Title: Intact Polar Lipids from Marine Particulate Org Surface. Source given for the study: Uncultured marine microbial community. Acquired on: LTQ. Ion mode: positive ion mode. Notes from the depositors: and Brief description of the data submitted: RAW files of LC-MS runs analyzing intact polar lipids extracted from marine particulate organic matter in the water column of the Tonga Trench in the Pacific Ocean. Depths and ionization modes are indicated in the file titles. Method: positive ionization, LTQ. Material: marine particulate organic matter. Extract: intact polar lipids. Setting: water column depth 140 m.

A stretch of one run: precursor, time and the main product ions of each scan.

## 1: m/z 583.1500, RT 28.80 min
327.1413 11, 506.2150 21, 510.1968 13, 522.3018 12, 523.2318 25, 524.2568 18, 526.2753 16, 536.1671 18, 537.5071 34, 538.2386 100, 539.2411 58, 547.2488 11, 550.1327 44, 551.1355 39, 552.2740 17, 554.2479 34, 555.2194 30, 564.1985 63, 565.2989 96, 566.3101 16, 574.2841 13, 583.1473 24

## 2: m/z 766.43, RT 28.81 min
291.1827 11, 335.1816 5, 353.2504 3, 623.2227 3, 661.2404 4, 705.3563 4, 748.7559 14, 749.3758 100, 750.3955 18

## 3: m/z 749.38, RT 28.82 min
247.2097 15, 265.1664 23, 291.2337 100, 299.0960 13, 309.1860 21, 317.2555 20, 335.1346 61, 353.1641 19, 361.1439 14, 378.4352 25, 397.2707 18, 469.3409 11, 485.2443 15, 513.1631 11, 529.2589 18, 617.3282 11, 623.0495 14, 661.3352 29, 705.2627 54, 712.4807 14, 730.3876 38, 731.3588 13

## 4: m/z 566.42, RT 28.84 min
209.1892 4, 322.2337 17, 323.2335 3, 370.9955 4, 435.3621 39, 436.4473 11, 453.3040 6, 548.3979 100, 549.4068 36

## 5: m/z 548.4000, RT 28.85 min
209.2080 11, 321.2745 5, 322.2401 39, 323.2175 7, 339.2638 7, 340.2163 4, 341.2892 4, 417.2928 4, 434.3456 10, 435.3276 100, 436.3898 21, 452.3321 4, 530.3322 7

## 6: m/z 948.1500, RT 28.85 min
331.1474 84, 332.2361 12, 333.2888 30, 493.3520 10, 513.3208 12, 587.4326 24, 605.3527 100, 606.4083 45, 607.5112 35, 615.2602 30, 616.3620 17, 731.3061 10, 737.1170 11, 745.3718 9, 749.3107 38, 750.3632 21, 751.2488 10, 767.3304 13, 782.5527 14, 884.0735 25, 928.8876 11, 929.7939 12

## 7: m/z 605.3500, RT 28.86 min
170.9622 14, 199.1822 15, 228.9538 14, 239.0713 20, 241.0902 16, 255.1261 19, 257.2383 38, 289.2757 18, 331.2560 80, 333.2339 25, 347.1212 14, 351.2891 24, 439.4846 15, 443.1508 19, 463.4874 14, 469.3336 15, 477.0930 14, 485.3283 23, 495.3774 30, 510.3754 15, 513.4285 45, 587.4942 100

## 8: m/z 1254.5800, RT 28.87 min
401.2239 100, 489.2725 20, 495.3636 73, 520.3229 20, 535.1084 53, 536.3203 16, 575.1656 15, 581.7523 18, 655.6758 16, 763.2915 17, 969.3914 17, 1104.3723 20, 1150.3778 24, 1165.3760 20, 1194.4008 15, 1200.0378 16, 1213.6648 15, 1218.1243 20, 1220.8545 32, 1234.6658 42, 1236.2532 16, 1237.1686 21

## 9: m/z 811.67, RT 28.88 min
313.2778 3, 539.3024 3, 575.9105 8, 611.4507 100, 612.4838 41, 617.8917 36, 792.6489 5, 793.3209 32, 794.3788 14

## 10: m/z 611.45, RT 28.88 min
171.1492 9, 183.1762 17, 185.0773 28, 187.0956 8, 192.1068 7, 197.1431 41, 199.0063 17, 201.2020 27, 203.0684 9, 211.0677 18, 212.9771 8, 225.2154 13, 227.0716 10, 253.0477 9, 257.0096 8, 267.1597 100, 268.2067 9, 285.1616 17, 309.1330 21, 343.3333 10, 381.4359 26, 423.3333 11

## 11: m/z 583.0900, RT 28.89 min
327.2502 17, 505.1296 14, 506.2524 30, 507.2596 16, 519.5977 15, 536.3495 25, 537.2198 58, 538.1878 98, 539.2567 65, 540.2145 20, 547.2900 32, 550.2763 38, 551.1948 41, 552.2294 24, 553.1329 16, 554.2639 33, 555.2619 26, 564.1829 58, 565.1945 100, 566.1584 21, 567.2737 14, 568.3367 18

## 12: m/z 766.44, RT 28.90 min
265.0481 3, 291.1501 11, 309.1094 3, 335.1432 6, 353.1620 4, 397.2399 3, 623.3340 3, 661.3502 3, 705.3965 4, 748.6494 21, 749.3719 100, 750.3826 25

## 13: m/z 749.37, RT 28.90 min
221.1526 19, 235.0394 19, 247.2228 24, 255.0219 12, 265.0336 13, 279.2180 14, 289.3226 13, 291.2232 96, 299.2000 21, 309.0910 17, 323.1529 12, 335.1816 67, 343.1437 13, 378.3912 15, 485.1201 14, 529.2264 12, 623.2650 16, 661.3860 37, 694.2355 15, 705.2982 41, 730.3304 100, 731.3609 35

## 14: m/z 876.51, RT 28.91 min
283.2809 3, 309.1538 8, 311.2939 3, 313.1685 6, 353.1454 4, 357.0742 7, 397.1279 3, 517.4710 13, 534.3896 6, 535.3907 20, 635.2710 6, 778.3107 5, 779.3133 3, 815.2587 3, 857.3505 7, 859.2936 100, 860.4732 15

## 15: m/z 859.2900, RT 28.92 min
265.0840 26, 309.1484 69, 311.2773 39, 313.1619 66, 353.2252 62, 357.1034 100, 397.2274 30, 422.2664 38, 507.4755 21, 551.4283 22, 575.4201 21, 587.8613 21, 631.4234 68, 632.4182 27, 635.2729 86, 639.4908 32, 673.8900 30, 683.0275 24, 727.2610 34, 771.4999 48, 815.5071 52, 841.2586 40

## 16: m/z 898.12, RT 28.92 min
311.2805 18, 537.3596 6, 539.5017 6, 555.2238 7, 556.4161 4, 557.3948 100, 623.3682 4, 685.0324 5, 699.4869 3, 701.4205 3, 717.0060 3, 718.0552 4, 718.8924 8, 863.2444 3, 878.5874 6, 879.4207 11, 880.4423 8, 881.5043 4

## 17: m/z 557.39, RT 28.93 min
201.0107 46, 219.1650 53, 227.1205 14, 229.1122 30, 234.9735 16, 247.1854 56, 265.0212 44, 297.1318 14, 301.2877 13, 311.2121 100, 321.1848 93, 365.0333 13, 367.3171 24, 437.4361 13, 447.3733 66, 457.3610 14, 461.2306 24, 465.4489 80, 483.3725 57, 501.3378 17, 529.4622 11, 539.4521 91

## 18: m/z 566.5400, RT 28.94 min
209.0826 4, 322.2168 18, 323.3603 3, 371.0084 4, 435.3027 44, 436.3247 12, 453.3704 6, 548.4017 100, 549.3887 33

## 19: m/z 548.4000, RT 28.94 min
209.1229 12, 321.2496 6, 322.2526 40, 323.2351 7, 339.2503 7, 341.2349 3, 417.3295 4, 434.4520 12, 435.3419 100, 436.2959 23, 452.3969 5, 530.4761 7

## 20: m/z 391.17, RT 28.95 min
112.9508 6, 148.9225 100, 166.9569 27, 279.0365 45, 372.0017 13, 373.0652 4

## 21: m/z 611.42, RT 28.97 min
169.1054 16, 170.9770 8, 173.0860 14, 182.8990 20, 185.1171 27, 187.2013 14, 189.0533 9, 192.8823 7, 197.0960 27, 199.2142 17, 201.1912 39, 211.1803 17, 213.1523 9, 225.2813 20, 253.0769 6, 267.2617 100, 285.1619 7, 295.3332 5, 308.6645 8, 309.3649 15, 423.4370 9, 527.5444 5

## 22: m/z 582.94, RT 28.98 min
495.2513 19, 521.4993 15, 523.1934 30, 524.1188 22, 525.5738 14, 537.4158 59, 538.2659 58, 539.2316 46, 540.1866 25, 550.1462 31, 551.2100 44, 552.2300 25, 554.0690 17, 555.1605 48, 556.1939 15, 559.5351 16, 560.2951 14, 563.6539 72, 564.5674 47, 565.2551 100, 567.2512 41, 574.2248 23

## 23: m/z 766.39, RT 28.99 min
291.2861 9, 335.1431 6, 661.3823 4, 705.2197 5, 748.5656 31, 749.3665 100, 750.3934 22

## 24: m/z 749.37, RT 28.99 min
247.2565 18, 255.1837 13, 265.0127 8, 279.1061 16, 291.2175 67, 299.0926 11, 317.3234 16, 335.1357 34, 343.2047 18, 378.1913 9, 441.2491 11, 485.2548 12, 529.3113 12, 617.2590 16, 623.1777 23, 661.3693 25, 694.4458 18, 705.2274 26, 712.3983 25, 713.5052 9, 730.3839 100, 731.4698 45

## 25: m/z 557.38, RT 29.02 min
159.0402 6, 185.1961 6, 187.0646 10, 201.1618 24, 211.2026 10, 219.1719 10, 229.1137 23, 247.0776 42, 265.1085 11, 303.2913 21, 311.2375 100, 321.2354 69, 353.1817 6, 365.2931 8, 437.3943 9, 447.4615 16, 455.3821 16, 457.4792 7, 465.4147 61, 483.4485 40, 501.3232 13, 539.4102 50

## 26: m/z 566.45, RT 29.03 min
209.1947 4, 322.2332 15, 371.0428 5, 435.3395 40, 436.4160 10, 453.3300 6, 548.4397 100, 549.4298 29

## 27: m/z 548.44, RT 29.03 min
209.1627 10, 226.1956 4, 321.2394 7, 322.2538 38, 323.2910 7, 339.2962 7, 340.2585 4, 341.2203 4, 417.3293 4, 434.4008 13, 435.3281 100, 436.2979 25, 452.3651 5, 530.4041 5

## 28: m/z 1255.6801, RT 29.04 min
383.3879 12, 401.2312 100, 402.2551 17, 415.0640 9, 495.4120 76, 512.3177 13, 513.0844 36, 536.2454 11, 562.9376 28, 709.2352 14, 794.1294 18, 885.5237 13, 924.6519 9, 1073.1216 9, 1150.1276 8, 1177.4543 17, 1195.5448 14, 1211.3983 9, 1224.6921 9, 1235.5958 12, 1236.5764 36, 1238.4465 11

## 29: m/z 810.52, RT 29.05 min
291.1911 6, 335.1605 3, 611.4213 100, 793.2828 64, 794.3475 11

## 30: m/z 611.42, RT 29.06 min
171.0312 15, 173.2222 5, 183.0419 14, 184.9826 22, 196.9928 28, 198.9783 19, 201.1346 32, 211.0680 22, 213.0329 18, 225.0703 15, 227.2344 9, 237.2731 7, 239.1912 18, 251.2729 8, 257.0222 9, 267.2714 100, 268.2018 7, 285.2421 16, 287.2047 6, 291.3242 14, 309.0834 10, 381.0570 10
